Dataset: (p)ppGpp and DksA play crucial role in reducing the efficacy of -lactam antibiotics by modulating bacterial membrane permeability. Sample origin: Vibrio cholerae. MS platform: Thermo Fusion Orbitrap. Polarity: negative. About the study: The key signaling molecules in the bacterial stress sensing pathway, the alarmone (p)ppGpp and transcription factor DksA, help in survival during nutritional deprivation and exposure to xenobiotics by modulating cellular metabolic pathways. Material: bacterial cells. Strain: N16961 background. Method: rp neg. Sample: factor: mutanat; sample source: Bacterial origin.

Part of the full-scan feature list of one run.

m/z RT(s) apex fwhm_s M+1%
325.8623 297 1.4e4 351 -
172.8301 297 1.2e4 174 -
169.8336 297 6.2e3 83 -
182.8966 297 5.3e3 175 -
262.9119 297 5.0e3 34 -
201.0769 297 3.4e3 14 -
576.8639 297 3.1e3 14 -
76.9878 297 2.9e3 25 -
170.8332 299 2.4e4 296 -
99.0449 299 7.7e3 248 -
385.8738 299 4.7e3 37 -
330.8994 299 4.5e3 55 -
285.0006 299 4.0e3 12 -
177.0404 300 4.6e3 64 -
73.0293 300 4.4e3 53 -
146.9829 300 3.9e3 21 -
90.9527 300 3.9e3 21 -
102.9333 300 3.5e3 41 -
216.9373 302 5.0e3 44 -
222.9500 302 5.0e3 18 -
161.8498 302 4.0e3 21 -
240.9029 302 3.9e3 14 -
168.9489 302 3.9e3 14 -
480.8860 302 2.9e3 11 -
90.9930 304 1.5e4 11 -
365.8836 304 4.1e3 44 -
454.0317 306 1.6e4 7 -
90.9954 306 1.2e4 50 -
90.7730 306 9.0e3 23 -
91.2345 306 8.7e3 11 -
118.9924 306 4.8e3 28 -
126.8808 306 4.5e3 7 -
184.9503 306 4.0e3 30 -
135.0311 306 3.9e3 19 -
191.0197 306 3.4e3 19 -
296.8905 306 3.3e3 25 -
176.0386 308 2.1e4 7 -
362.0689 308 1.5e4 5 -
270.9710 308 4.2e3 27 -
323.0887 309 1.4e4 9 -
218.9887 309 3.9e3 11 -
219.8627 309 3.7e3 11 -
235.9088 309 3.5e3 35 -
185.1183 309 3.3e3 16 -
254.9900 309 3.2e3 11 -
136.8915 309 3.1e3 16 -
227.1402 311 2.2e4 7 -
210.9497 311 8.2e3 98 -
479.8689 311 4.3e3 37 -
91.2348 313 7.0e3 39 -
181.9765 313 4.2e3 30 -
185.8657 313 4.1e3 36 -
211.9146 315 3.9e3 35 -
181.0717 315 3.5e3 21 -
750.2108 316 2.8e4 7 45
772.1929 316 1.1e4 9 -
456.8789 316 4.7e3 28 -
201.8892 316 4.6e3 51 -
191.0137 316 4.4e3 19 -
547.8570 316 3.4e3 12 -
430.0115 318 1.9e4 16 28
136.8630 318 7.7e3 32 -
245.8950 318 4.9e3 27 -
349.9124 318 3.9e3 39 -
143.1076 318 3.6e3 50 -
88.0120 318 3.4e3 48 -
201.1133 318 3.1e3 28 -
238.9371 320 6.6e3 199 -
253.8269 320 4.9e3 30 -
173.1183 320 4.3e3 18 -
250.1450 320 3.4e3 14 -
554.8907 320 3.2e3 23 -
595.8597 320 3.1e3 12 -
102.9334 320 3.0e3 34 -
127.0011 320 3.0e3 18 -
243.9471 320 3.0e3 14 -
488.4753 322 4.1e3 18 -
269.2124 322 4.1e3 73 -
861.0301 322 3.3e3 11 -
426.0224 322 3.2e3 14 -
427.8589 322 2.4e3 16 -
222.9494 323 5.0e3 23 -
440.8895 323 3.2e3 12 -
100.9334 325 3.0e4 9 -
327.8594 325 5.9e3 135 -
155.0712 325 5.2e3 174 -
174.8288 325 5.0e3 16 -
307.8959 325 4.6e3 57 -
206.9217 325 2.4e3 12 -
227.1038 327 2.2e4 11 -
384.0423 327 5.1e3 20 -
182.9000 327 3.1e3 16 -
88.9879 329 4.1e3 92 -
420.8688 329 3.2e3 14 -
485.8871 329 3.2e3 14 -
130.9575 329 3.2e3 11 -
90.9525 329 3.0e3 12 -
114.9897 331 8.8e3 76 -
195.8552 331 6.9e3 115 -
192.9589 331 6.4e3 152 -
101.9407 331 4.8e3 60 -
320.8646 331 4.5e3 11 -
95.0249 331 3.3e3 16 -
306.9377 332 1.5e4 175 -
770.1767 332 6.6e3 9 -
172.8320 332 5.4e3 124 -
346.1622 332 5.4e3 9 -
169.0869 332 4.3e3 39 -
480.8867 332 3.4e3 21 -
464.8786 332 3.4e3 12 -
200.9981 332 2.7e3 14 -
558.0547 334 2.8e4 7 36
91.2348 334 6.7e3 34 -
199.0612 334 4.8e3 18 -
383.0525 334 4.6e3 25 -
68.9955 334 4.3e3 52 -
254.9899 334 3.9e3 25 -
90.7737 334 3.5e3 32 -
187.8735 334 3.4e3 39 -
258.8192 334 3.4e3 14 -
191.0197 334 3.2e3 43 -
152.9784 336 1.7e4 213 -
219.9516 336 7.6e3 147 -
192.9934 336 7.5e3 183 -
297.9008 336 4.7e3 21 -
248.8872 336 3.8e3 44 -
186.9294 336 3.3e3 16 -
134.0471 338 3.3e4 67 -
128.0174 338 2.8e4 13 -
177.9570 338 1.4e4 248 -
365.8494 338 4.0e3 37 -
270.9711 338 3.8e3 13 -
111.0086 338 3.3e3 41 -
243.0334 340 2.0e4 7 -
136.8629 340 7.3e3 13 -
195.0411 340 5.8e3 7 -
146.0458 340 5.0e3 18 -
169.0505 340 4.3e3 75 -
262.9118 340 4.3e3 69 -
324.9427 340 4.1e3 16 -
193.9519 340 3.4e3 50 -
188.9980 340 3.3e3 21 -
271.9296 340 2.8e3 11 -
155.0348 340 2.8e3 20 -
284.9248 341 3.3e3 18 -
198.9226 341 2.8e3 16 -
151.0399 343 3.5e3 9 -
219.8627 343 3.0e3 18 -
146.9233 345 1.8e4 192 -
158.0822 345 1.3e4 354 -
511.8531 345 5.6e3 198 -
233.0044 345 3.9e3 18 -
365.8836 345 3.2e3 16 -
134.0471 347 2.8e4 18 -
146.9876 347 4.0e3 101 -
317.9516 347 3.8e3 11 -
361.8724 347 3.7e3 44 -
578.8696 347 3.5e3 25 -
113.0002 347 3.2e3 27 -
320.9039 347 3.2e3 11 -
101.0242 348 3.4e4 19 -
790.0667 348 2.2e4 9 -
147.9700 348 4.1e3 106 -
420.8414 348 3.7e3 14 -
302.9911 348 3.3e3 9 -
160.8419 350 3.1e4 140 -
394.5296 350 1.7e4 9 -
808.0774 350 1.4e4 9 -
90.9931 350 1.4e4 25 -
292.9090 350 4.1e3 34 -
403.8787 350 3.9e3 19 -
107.9937 350 3.5e3 29 -
187.9344 350 3.4e3 48 -
256.8220 350 3.1e3 18 -
90.9952 352 1.0e4 39 -
511.7924 352 4.2e3 167 -
164.0352 352 3.3e3 25 -
543.8253 352 3.1e3 14 -
100.9334 354 3.4e4 46 -
116.0351 354 3.0e4 227 -
91.0115 354 1.2e4 85 -
460.8560 354 6.5e3 191 -
320.8865 354 5.7e3 273 -
174.8285 354 4.7e3 18 -
141.0192 354 4.0e3 23 -
91.0545 354 2.9e3 46 -
91.0141 356 2.0e4 41 -
273.0342 356 8.9e3 9 -
365.8888 356 4.6e3 66 -
606.6551 356 4.5e3 30 -
189.0768 356 3.7e3 16 -
102.9333 356 3.1e3 16 -
135.0311 356 3.0e3 9 -
240.9029 356 2.8e3 16 -
76.0119 356 2.4e3 23 -
148.9186 357 8.0e3 112 -
182.0458 357 7.9e3 7 -
136.8630 357 6.6e3 55 -
159.9862 357 4.7e3 62 -
124.0402 357 4.0e3 30 -
200.9980 357 3.9e3 14 -
136.8923 359 2.9e3 18 -
320.9038 361 4.1e3 28 -
476.8746 361 3.7e3 48 -
387.8763 361 3.7e3 14 -
112.0038 361 3.4e3 11 -
73.0293 361 3.4e3 9 -
126.9791 361 3.3e3 32 -
437.8485 361 2.5e3 19 -
249.9050 363 4.8e3 94 -
254.9898 363 4.6e3 27 -
174.8286 363 4.5e3 16 -
453.8677 363 3.9e3 37 -
357.8731 363 3.9e3 53 -
199.8869 363 3.6e3 21 -
85.0293 363 3.4e3 9 -
617.2258 363 3.3e3 126 -
139.0763 364 2.8e4 16 -
806.1324 364 1.3e4 5 -
417.8999 364 4.4e3 36 -
127.0763 364 3.1e3 16 -
217.8502 364 2.6e3 11 -
90.9925 366 1.6e4 32 -
184.9159 366 4.4e3 44 -
184.9503 366 3.9e3 51 -
169.0869 366 3.4e3 21 -
281.9249 366 3.2e3 14 -
146.9438 366 3.2e3 76 -
576.8638 366 2.5e3 11 -
366.1648 368 1.8e4 7 -
320.8645 368 3.9e3 28 -
365.8494 368 3.4e3 23 -
164.9474 368 3.4e3 30 -
224.9089 368 3.3e3 28 -
128.9594 370 2.7e4 406 -
528.8434 370 5.0e3 32 -
388.8742 370 4.1e3 34 -
227.9668 370 4.1e3 32 -
233.0049 370 3.9e3 11 -
439.5871 370 3.3e3 21 -
306.9243 370 3.1e3 114 -
126.8808 371 4.9e3 21 -
127.0013 371 4.6e3 66 -
150.9468 371 4.0e3 34 -
169.0505 371 3.4e3 34 -
269.8452 371 3.2e3 48 -
343.8674 371 2.9e3 14 -
130.9575 371 2.5e3 11 -
126.0017 373 2.8e4 7 -
91.0143 373 1.8e4 12 -
561.5408 373 4.7e3 37 -
193.0353 373 4.1e3 21 -
584.1740 373 3.9e3 19 -
243.9470 373 3.6e3 18 -
237.9078 373 3.3e3 21 -
131.9799 373 2.6e3 28 -
381.8682 373 2.4e3 14 -
121.0293 375 3.4e4 44 -
90.9953 375 1.2e4 12 -
201.0769 375 9.4e3 16 -
606.0750 375 4.1e3 21 -
222.9500 375 3.9e3 32 -
376.9037 375 3.4e3 39 -
203.8863 375 2.6e3 18 -
110.0246 375 2.6e3 18 -
205.0294 375 2.3e3 12 -
171.1026 377 6.0e3 273 -
91.2346 377 4.7e3 37 -
211.9146 377 3.3e3 32 -
187.8735 377 2.6e3 14 -
218.9825 377 2.5e3 18 -
507.8759 379 6.3e3 58 -
172.0979 379 4.6e3 19 -
123.0279 379 4.4e3 57 -
385.8738 379 3.7e3 25 -
186.9295 379 2.7e3 14 -
114.0194 380 5.6e3 16 -
548.8740 380 4.9e3 16 -
233.8612 380 4.0e3 30 -
200.9981 380 3.7e3 21 -
525.8670 380 3.3e3 14 -
222.9498 380 3.0e3 9 -
365.8836 380 2.9e3 21 -
616.6874 382 2.2e4 5 -
417.8998 382 5.3e3 110 -
270.9710 382 3.8e3 19 -
345.8940 382 3.0e3 25 -
245.8945 382 2.9e3 12 -
201.8893 384 5.4e3 76 -
241.8994 384 4.5e3 34 -
185.9111 384 4.1e3 30 -
174.8287 384 4.0e3 21 -
475.8375 384 3.4e3 62 -
218.9344 384 3.3e3 11 -
181.9766 384 2.8e3 12 -
71.0136 384 2.5e3 7 -
101.0242 386 3.4e4 21 -
123.0086 386 7.8e3 142 -
330.8993 386 3.5e3 43 -
102.9334 386 3.0e3 23 -
115.0147 387 4.8e3 126 -
832.0771 389 2.3e4 9 -
415.5350 389 1.8e4 7 29
850.0878 389 1.4e4 9 -
233.1548 389 1.2e4 413 -
114.9896 389 6.6e3 14 -
216.8771 389 4.4e3 23 -
139.0399 389 3.4e3 46 -
289.9344 391 4.6e3 46 -
193.9520 391 3.3e3 21 -
199.8869 391 3.3e3 16 -
113.0002 391 3.1e3 21 -
101.9408 391 2.7e3 12 -
91.2350 393 8.2e3 19 -
117.0192 395 3.3e4 39 -
124.0402 395 3.8e3 73 -
456.8617 395 3.5e3 18 -
523.0850 396 2.2e4 5 -
163.0400 398 1.3e4 21 -
173.1182 398 5.0e3 71 -
433.8369 398 4.4e3 23 -
367.9186 398 4.2e3 51 -
267.0100 398 4.0e3 32 -
88.0120 398 3.8e3 39 -
201.0768 398 3.5e3 27 -
230.9560 400 2.1e4 211 -
453.0820 400 6.8e3 7 -
191.8551 400 4.2e3 41 -
248.8873 400 4.2e3 16 -
233.0043 400 4.1e3 11 -
589.8427 400 3.9e3 27 -
174.8287 400 3.9e3 9 -
403.8787 400 3.2e3 32 -
146.9446 400 3.1e3 14 -
257.0491 402 2.2e4 7 -
307.8959 402 5.0e3 39 -
365.8887 402 4.9e3 50 -
456.8789 402 4.0e3 89 -
142.9924 402 3.8e3 14 -
91.0142 403 2.0e4 48 -
114.9896 403 1.0e4 18 -
90.7730 403 8.9e3 21 -
280.9385 403 7.8e3 50 -
667.8588 403 5.4e3 50 -
548.8741 403 4.6e3 9 -
364.8780 403 3.3e3 37 -
532.8659 403 3.0e3 14 -
243.1715 405 2.9e4 7 -
141.0556 405 2.2e4 28 -
140.9860 405 1.6e4 287 -
181.0482 405 5.6e3 7 -
193.0354 405 5.5e3 35 -
176.9603 405 5.4e3 200 -
596.6673 405 5.0e3 14 -
606.6549 405 3.8e3 30 -
444.8912 405 3.6e3 32 -
281.8540 405 2.9e3 34 -
253.0107 407 4.2e3 16 -
615.8444 407 3.9e3 34 -
646.8565 407 2.4e3 16 -
203.8863 409 4.4e3 16 -
115.0147 409 4.2e3 18 -
218.9635 409 3.5e3 16 -
387.8766 409 3.4e3 41 -
184.9503 409 3.0e3 12 -
225.9267 410 9.0e3 236 -
276.9240 410 7.2e3 103 -
272.9806 410 4.0e3 27 -
377.0057 410 3.1e3 16 -
213.0769 412 5.3e3 14 -
169.0869 412 4.7e3 27 -
435.9061 412 4.5e3 53 -
536.8845 412 4.1e3 67 -
140.0352 412 3.7e3 19 -
217.9524 412 3.1e3 23 -
157.0505 414 1.2e4 202 -
178.9489 414 8.8e3 140 -
113.0606 414 6.7e3 181 -
100.0038 414 4.1e3 16 -
223.8396 414 4.1e3 16 -
156.9296 414 3.8e3 14 -
589.8423 414 3.6e3 32 -
398.8868 414 3.3e3 16 -
90.9931 416 1.7e4 27 -
456.8617 416 4.5e3 55 -
345.8942 416 3.7e3 12 -
656.8858 416 3.5e3 14 -
176.9521 416 3.4e3 21 -
357.2146 418 1.7e4 5 -
91.2346 418 6.9e3 46 -
257.0491 418 6.9e3 7 -
126.9791 418 4.2e3 83 -
181.9765 418 3.8e3 18 -
111.0086 418 3.6e3 16 -
461.8811 418 2.9e3 11 -
90.7730 419 5.8e3 64 -
162.9398 419 5.4e3 37 -
222.9836 419 4.1e3 14 -
433.8369 419 3.4e3 12 -
363.1201 421 2.1e4 5 -
